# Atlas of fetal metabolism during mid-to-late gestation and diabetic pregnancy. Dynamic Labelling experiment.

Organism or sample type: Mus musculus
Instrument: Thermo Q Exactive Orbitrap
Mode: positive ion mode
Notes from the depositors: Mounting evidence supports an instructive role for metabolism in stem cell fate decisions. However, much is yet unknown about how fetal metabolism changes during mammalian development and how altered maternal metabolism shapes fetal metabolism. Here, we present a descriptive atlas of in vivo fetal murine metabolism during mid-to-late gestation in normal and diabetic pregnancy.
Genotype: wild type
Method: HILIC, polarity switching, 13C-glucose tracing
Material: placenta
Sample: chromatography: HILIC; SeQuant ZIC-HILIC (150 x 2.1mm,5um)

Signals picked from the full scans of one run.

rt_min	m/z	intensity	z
12.27	152.107	4.2e3	-
12.27	302.916	4.0e3	-
12.33	116.071	1.7e5	1
12.33	386.206	1.3e5	1
12.33	88.076	9.8e4	-
12.33	157.108	5.2e4	-
12.33	70.065	2.9e4	-
12.33	114.103	2.8e4	-
12.33	219.108	1.8e4	-
12.33	213.074	1.7e4	-
12.33	180.074	9.6e3	-
12.33	179.990	6.8e3	-
12.33	391.052	5.8e3	-
12.33	246.921	5.5e3	-
12.33	188.128	5.4e3	-
12.33	160.901	5.4e3	-
12.33	199.096	4.8e3	-
12.33	182.117	4.6e3	-
12.33	381.879	3.5e3	-
12.38	175.112	1.3e5	-
12.38	219.082	8.1e4	-
12.38	175.129	4.6e4	-
12.38	179.090	3.9e4	-
12.38	253.096	2.0e4	-
12.38	396.915	1.8e4	-
12.38	112.109	1.5e4	-
12.38	709.788	1.1e4	-
12.38	256.983	9.8e3	-
12.38	183.101	9.7e3	-
12.38	235.056	9.4e3	-
12.38	155.990	7.4e3	-
12.38	286.273	7.4e3	-
12.38	231.134	6.2e3	-
12.38	185.153	6.0e3	-
12.38	87.079	5.9e3	-
12.38	325.046	5.9e3	-
12.38	184.919	5.6e3	-
12.38	156.138	5.1e3	-
12.38	73.064	5.0e3	-
12.38	168.138	5.0e3	-
12.38	168.066	4.0e3	-
12.43	400.886	1.0e4	-
12.43	308.217	9.2e3	-
12.43	242.907	8.7e3	-
12.43	144.605	6.6e3	-
12.43	131.129	6.2e3	-
12.43	135.117	5.6e3	-
12.43	515.986	5.3e3	-
12.43	87.056	4.8e3	-
12.43	185.117	4.6e3	-
12.43	194.137	4.1e3	-
12.43	402.875	3.7e3	-
12.49	135.080	5.1e3	-
12.55	169.133	5.8e3	-
12.55	153.102	4.9e3	-
12.55	81.045	4.8e3	-
12.55	235.169	4.5e3	-
12.60	304.066	1.5e5	-
12.60	366.040	1.2e5	-
12.60	360.032	8.8e4	-
12.60	555.145	8.5e4	-
12.60	286.055	5.6e4	-
12.60	276.071	5.4e4	-
12.60	388.022	4.8e4	-
12.60	258.060	2.9e4	-
12.60	194.045	2.0e4	-
12.60	212.055	1.9e4	-
12.60	382.014	1.6e4	-
12.60	120.048	6.3e3	-
12.60	536.164	6.1e3	-
12.60	156.110	5.0e3	-
12.60	214.179	4.4e3	-
12.60	314.178	4.4e3	-
12.60	209.060	3.7e3	-
12.65	144.113	7.8e4	-
12.65	72.081	6.3e4	-
12.65	400.222	2.2e4	-
12.65	112.108	1.3e4	-
12.65	126.103	9.5e3	-
12.65	151.050	7.5e3	-
12.65	154.122	6.1e3	-
12.65	148.060	5.3e3	-
12.65	124.938	4.9e3	-
12.70	95.061	1.1e5	-
12.70	120.102	9.3e4	-
12.70	132.077	8.4e4	-
12.70	190.132	4.4e4	-
12.70	258.109	2.3e4	-
12.70	172.108	2.0e4	-
12.70	211.116	1.8e4	-
12.70	115.964	1.7e4	-
12.70	156.990	1.4e4	-
12.70	233.098	6.0e3	-
12.76	318.938	1.4e4	-
12.76	79.019	8.2e3	-
12.76	224.127	3.9e3	-
12.81	119.085	8.5e3	-
12.81	141.066	4.4e3	-
12.81	136.112	4.1e3	-
12.87	96.045	3.6e3	-
